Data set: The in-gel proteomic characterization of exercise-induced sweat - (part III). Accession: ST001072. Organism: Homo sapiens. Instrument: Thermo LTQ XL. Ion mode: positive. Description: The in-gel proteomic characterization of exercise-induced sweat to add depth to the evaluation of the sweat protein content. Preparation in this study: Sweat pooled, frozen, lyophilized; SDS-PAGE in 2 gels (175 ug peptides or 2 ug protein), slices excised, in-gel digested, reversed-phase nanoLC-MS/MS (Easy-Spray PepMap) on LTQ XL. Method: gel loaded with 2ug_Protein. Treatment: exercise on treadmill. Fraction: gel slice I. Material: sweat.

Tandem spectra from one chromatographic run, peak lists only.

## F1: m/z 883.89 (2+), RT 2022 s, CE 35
749.47: 100 | 866.28: 55 | 1000.50: 41 | 662.48: 35 | 862.63: 30 | 1330.60: 25 | 419.32: 22 | 1018.41: 20 | 1348.62: 18 | 777.53: 18 | 865.41: 14 | 975.70: 13 | 1087.50: 11 | 731.45: 11 | 1105.57: 9 | 605.52: 9 | 774.43: 9 | 857.26: 8 | 690.57: 7 | 982.50: 7 | 860.77: 7 | 1539.75: 6

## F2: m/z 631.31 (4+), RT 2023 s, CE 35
766.40: 100 | 760.58: 23 | 700.22: 16 | 807.75: 15 | 421.41: 14 | 804.08: 13 | 764.18: 8 | 656.92: 6 | 871.81: 5 | 600.18: 5 | 555.43: 4 | 841.50: 4

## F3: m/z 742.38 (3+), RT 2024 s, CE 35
725.50: 100 | 724.41: 72 | 708.50: 28 | 707.57: 22 | 682.52: 16 | 726.68: 13 | 696.50: 13 | 731.36: 10 | 962.33: 10 | 681.48: 9 | 664.44: 9 | 437.37: 9 | 665.59: 8 | 714.55: 8 | 436.31: 8 | 805.62: 8 | 646.84: 7 | 680.42: 7 | 698.61: 7 | 706.50: 7 | 711.47: 7 | 611.71: 7

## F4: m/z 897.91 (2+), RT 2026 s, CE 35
777.52: 100 | 1000.51: 40 | 690.53: 36 | 880.16: 24 | 447.38: 18 | 1018.48: 15 | 1330.64: 15 | 1087.53: 13 | 633.44: 12 | 1003.67: 12 | 1348.66: 10 | 774.39: 7 | 872.55: 7 | 869.46: 7 | 982.49: 6 | 1105.56: 6 | 1144.51: 5 | 759.66: 5 | 871.35: 5 | 1069.47: 5 | 887.45: 4

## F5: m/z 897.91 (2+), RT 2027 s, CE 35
777.48: 100 | 1000.51: 42 | 690.49: 35 | 880.22: 27 | 447.39: 21 | 1018.47: 17 | 1330.61: 14 | 633.45: 12 | 1003.67: 12 | 1348.67: 11 | 1087.58: 11 | 872.61: 7 | 774.45: 7 | 1105.54: 7 | 869.53: 6 | 1144.55: 5 | 759.53: 5 | 982.56: 4

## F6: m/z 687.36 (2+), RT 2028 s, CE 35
1012.67: 100 | 802.58: 13 | 362.17: 11 | 669.62: 11 | 586.98: 10 | 560.39: 8 | 1140.59: 8 | 667.38: 8 | 506.90: 7 | 344.10: 5 | 347.29: 5 | 572.37: 4

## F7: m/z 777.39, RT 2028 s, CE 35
759.42: 100 | 760.42: 74 | 633.52: 34 | 447.32: 28 | 742.47: 18 | 741.47: 17 | 715.56: 15 | 586.39: 14 | 733.51: 12 | 276.28: 11 | 390.34: 10 | 747.53: 9 | 716.54: 9 | 585.41: 8 | 603.38: 7 | 690.52: 7 | 568.35: 6 | 698.54: 6 | 724.57: 5 | 616.55: 5 | 388.19: 4

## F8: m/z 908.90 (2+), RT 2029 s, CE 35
900.32: 100 | 891.41: 98 | 886.90: 97 | 887.68: 96 | 878.84: 90 | 894.89: 59 | 877.99: 50 | 892.22: 47 | 890.39: 39 | 895.76: 35 | 894.09: 29 | 869.83: 23 | 885.90: 22 | 1542.80: 21 | 901.30: 21 | 865.74: 21 | 873.43: 20 | 830.87: 17 | 799.64: 17 | 1615.82: 16 | 859.78: 15 | 777.45: 14

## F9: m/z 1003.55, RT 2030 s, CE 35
777.50: 100 | 986.71: 87 | 985.78: 81 | 690.38: 31 | 985.13: 27 | 968.72: 26 | 447.39: 26 | 633.38: 19 | 967.70: 18 | 759.50: 14 | 941.68: 14 | 856.60: 10 | 959.74: 10 | 760.55: 10 | 890.62: 9 | 785.46: 9 | 811.45: 9 | 868.61: 7 | 784.48: 6 | 942.77: 6 | 812.53: 6 | 958.66: 6

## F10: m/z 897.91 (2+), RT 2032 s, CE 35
777.49: 100 | 1000.52: 40 | 690.46: 34 | 880.25: 25 | 447.30: 18 | 1330.67: 15 | 1018.54: 15 | 1003.67: 12 | 1087.51: 12 | 633.51: 11 | 1348.67: 10 | 774.48: 8 | 1105.49: 7 | 872.63: 6 | 869.57: 6 | 759.47: 6 | 982.63: 5 | 871.01: 5 | 887.49: 5 | 1069.48: 5

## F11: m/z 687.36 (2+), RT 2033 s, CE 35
1012.72: 100 | 802.58: 12 | 669.56: 11 | 362.18: 11 | 560.44: 9 | 506.97: 8 | 586.94: 8 | 667.34: 8 | 1140.58: 7 | 347.33: 4 | 344.14: 4

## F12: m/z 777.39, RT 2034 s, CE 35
759.47: 100 | 760.48: 65 | 633.47: 32 | 447.33: 27 | 742.51: 16 | 741.46: 15 | 586.34: 14 | 715.56: 13 | 733.55: 11 | 276.26: 11 | 716.51: 10 | 390.30: 8 | 585.32: 8 | 747.44: 7 | 690.56: 7 | 568.29: 6 | 698.47: 6 | 603.37: 5 | 630.42: 5 | 724.67: 5 | 642.43: 5

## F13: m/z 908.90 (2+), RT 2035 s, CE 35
891.38: 100 | 886.99: 82 | 900.36: 80 | 887.76: 76 | 894.97: 57 | 878.59: 52 | 890.43: 49 | 892.20: 45 | 895.83: 41 | 877.97: 38 | 894.08: 27 | 869.87: 25 | 885.99: 24 | 831.20: 23 | 864.82: 22 | 879.25: 22 | 799.46: 20 | 865.68: 20 | 835.83: 17 | 899.69: 16 | 901.24: 16 | 1040.55: 16

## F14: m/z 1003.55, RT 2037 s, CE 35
985.70: 100 | 777.52: 99 | 986.69: 89 | 690.44: 40 | 968.70: 27 | 984.88: 26 | 447.30: 25 | 967.68: 20 | 633.47: 17 | 759.49: 15 | 785.54: 13 | 856.61: 13 | 784.60: 11 | 941.72: 10 | 942.66: 9 | 959.67: 8 | 760.58: 8 | 890.60: 8 | 812.61: 8 | 811.64: 8 | 855.51: 7 | 950.74: 7

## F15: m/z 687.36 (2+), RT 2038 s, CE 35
1012.65: 100 | 802.62: 12 | 669.60: 11 | 362.15: 10 | 506.98: 10 | 560.47: 9 | 586.89: 8 | 667.39: 7 | 1140.63: 6 | 1013.73: 5 | 572.30: 4

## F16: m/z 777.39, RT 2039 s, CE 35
759.56: 100 | 760.50: 76 | 633.46: 35 | 447.32: 30 | 742.55: 21 | 741.42: 18 | 715.55: 16 | 758.95: 14 | 586.47: 13 | 276.30: 13 | 733.52: 13 | 716.56: 10 | 585.39: 10 | 390.28: 10 | 747.44: 9 | 690.49: 8 | 698.55: 7 | 603.41: 7 | 568.32: 6 | 630.40: 5 | 567.37: 5 | 724.62: 5

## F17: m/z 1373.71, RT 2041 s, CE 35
1355.93: 100 | 1012.78: 73 | 1356.92: 67 | 1010.62: 58 | 1140.75: 58 | 1229.73: 49 | 1027.67: 44 | 992.59: 39 | 1122.73: 38 | 1355.33: 36 | 1009.65: 35 | 1123.78: 34 | 560.52: 32 | 1338.82: 29 | 802.56: 27 | 1337.72: 25 | 689.57: 24 | 796.53: 22 | 1227.80: 21 | 666.15: 21 | 1105.66: 20 | 1209.71: 19

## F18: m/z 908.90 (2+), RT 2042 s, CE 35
887.27: 100 | 891.71: 94 | 890.70: 93 | 900.33: 65 | 894.95: 60 | 877.99: 58 | 886.43: 56 | 878.65: 42 | 865.27: 26 | 869.78: 26 | 895.67: 24 | 873.40: 21 | 795.74: 20 | 1660.81: 18 | 894.03: 17 | 799.51: 17 | 864.20: 17 | 882.75: 16 | 1370.65: 16 | 885.20: 15 | 1541.74: 15 | 872.23: 15

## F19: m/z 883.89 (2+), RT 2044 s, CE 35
749.41: 100 | 1000.51: 50 | 865.99: 39 | 862.52: 36 | 1330.56: 32 | 662.42: 31 | 866.64: 28 | 777.43: 24 | 419.25: 23 | 1348.62: 19 | 1018.47: 19 | 975.63: 14 | 865.27: 11 | 690.49: 10 | 605.25: 10 | 731.48: 9 | 982.54: 9 | 1087.42: 8 | 774.63: 8 | 748.77: 8 | 447.42: 7 | 1144.44: 7

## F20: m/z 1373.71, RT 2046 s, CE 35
1355.79: 100 | 1356.90: 57 | 1012.78: 50 | 1010.67: 47 | 1140.66: 37 | 1009.74: 36 | 1027.56: 35 | 1229.96: 34 | 1122.59: 30 | 992.54: 28 | 1123.64: 26 | 560.34: 25 | 1338.72: 25 | 666.50: 25 | 689.34: 19 | 1105.66: 17 | 1209.71: 16 | 796.45: 16 | 649.49: 15 | 991.50: 15 | 1227.75: 15 | 1245.65: 14

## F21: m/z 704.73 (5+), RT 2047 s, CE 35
686.63: 100 | 659.48: 56 | 687.57: 50 | 693.23: 46 | 751.14: 33 | 668.13: 28 | 642.73: 27 | 493.28: 25 | 676.45: 24 | 1176.71: 23 | 695.59: 19 | 484.78: 19 | 690.71: 18 | 586.24: 18 | 633.58: 17 | 722.55: 17 | 668.84: 17 | 672.33: 16 | 677.53: 15 | 650.03: 14 | 681.64: 14 | 758.58: 13

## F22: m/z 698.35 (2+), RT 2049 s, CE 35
1162.66: 100 | 680.81: 74 | 689.41: 67 | 1034.77: 55 | 1049.56: 42 | 836.41: 24 | 1249.96: 18 | 234.25: 17 | 626.34: 16 | 1267.65: 16 | 1134.64: 15 | 1012.63: 13 | 1231.61: 13 | 679.45: 13 | 1163.75: 11 | 560.40: 11 | 950.57: 11 | 665.98: 10 | 1021.58: 9 | 384.16: 9 | 525.41: 9 | 669.89: 8

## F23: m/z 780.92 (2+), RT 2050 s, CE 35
763.49: 100 | 762.54: 69 | 752.45: 22 | 667.58: 20 | 745.46: 16 | 735.52: 12 | 764.47: 11 | 552.32: 11 | 649.31: 11 | 744.50: 10 | 666.47: 9 | 481.45: 9 | 665.59: 9 | 736.52: 9 | 664.94: 8 | 551.45: 8 | 650.50: 8 | 734.76: 6 | 648.32: 6 | 438.30: 6 | 753.55: 5 | 971.74: 5

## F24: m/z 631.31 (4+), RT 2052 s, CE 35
613.28: 100 | 766.41: 72 | 614.49: 60 | 611.07: 49 | 622.01: 30 | 760.52: 30 | 421.43: 24 | 587.41: 22 | 437.96: 21 | 594.88: 19 | 601.17: 19 | 622.65: 19 | 683.67: 18 | 525.24: 18 | 595.86: 17 | 803.80: 17 | 509.04: 17 | 575.31: 16 | 603.03: 16 | 807.52: 16 | 585.12: 14 | 601.96: 14

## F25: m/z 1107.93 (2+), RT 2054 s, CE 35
777.47: 100 | 1089.77: 50 | 1602.80: 47 | 690.52: 41 | 1420.60: 36 | 1090.67: 25 | 890.60: 25 | 1438.55: 23 | 1315.85: 21 | 1674.02: 20 | 1021.63: 19 | 1750.78: 18 | 1549.97: 18 | 1444.90: 16 | 1507.58: 15 | 447.42: 14 | 1545.85: 14 | 1092.76: 14 | 1307.56: 13 | 882.35: 13 | 1071.53: 12 | 1003.81: 12

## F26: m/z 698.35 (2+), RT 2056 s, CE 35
1162.75: 100 | 1034.72: 56 | 680.80: 50 | 1049.54: 30 | 689.71: 27 | 626.51: 22 | 1249.70: 22 | 689.10: 19 | 836.57: 17 | 679.75: 16 | 1134.78: 15 | 950.63: 13 | 1231.74: 12 | 234.22: 12 | 665.98: 12 | 1012.74: 12 | 1021.67: 11 | 1163.88: 10 | 525.16: 10 | 598.05: 10 | 1267.91: 9 | 671.81: 8

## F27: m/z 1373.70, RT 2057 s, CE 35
1355.69: 100 | 1012.74: 47 | 1356.78: 39 | 1140.55: 36 | 1010.61: 35 | 1122.73: 33 | 1027.60: 32 | 1009.49: 32 | 1229.76: 31 | 992.54: 25 | 560.49: 25 | 666.48: 19 | 1123.78: 18 | 689.35: 17 | 1338.71: 17 | 802.63: 16 | 796.57: 15 | 1105.63: 15 | 1337.69: 14 | 1209.73: 13 | 1227.73: 11 | 814.57: 11

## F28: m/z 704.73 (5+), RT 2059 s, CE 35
687.25: 100 | 686.42: 95 | 751.07: 84 | 668.27: 62 | 679.58: 57 | 642.42: 51 | 688.39: 48 | 758.40: 41 | 692.80: 39 | 695.73: 36 | 786.80: 34 | 650.61: 32 | 733.64: 31 | 591.96: 30 | 696.47: 28 | 659.34: 28 | 682.98: 26 | 676.18: 25 | 669.20: 25 | 583.09: 24 | 803.46: 23 | 777.69: 23

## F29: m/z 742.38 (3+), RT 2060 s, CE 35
724.35: 100 | 725.45: 97 | 730.95: 33 | 710.91: 29 | 727.54: 24 | 706.29: 24 | 677.63: 23 | 726.67: 22 | 733.47: 20 | 805.69: 20 | 732.76: 20 | 708.52: 19 | 1033.27: 19 | 417.33: 18 | 665.78: 18 | 848.47: 17 | 682.52: 15 | 719.86: 15 | 560.69: 13 | 734.24: 13 | 775.04: 12 | 714.75: 12

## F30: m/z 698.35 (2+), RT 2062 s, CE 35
1162.69: 100 | 1034.75: 60 | 1049.55: 47 | 689.60: 42 | 680.38: 37 | 680.98: 36 | 1249.75: 30 | 836.44: 20 | 1134.72: 19 | 666.06: 18 | 626.44: 16 | 1163.80: 16 | 234.18: 16 | 679.38: 14 | 1267.75: 14 | 1231.69: 14 | 1021.61: 13 | 1012.63: 13 | 582.28: 13 | 683.54: 12 | 560.41: 10 | 688.77: 10
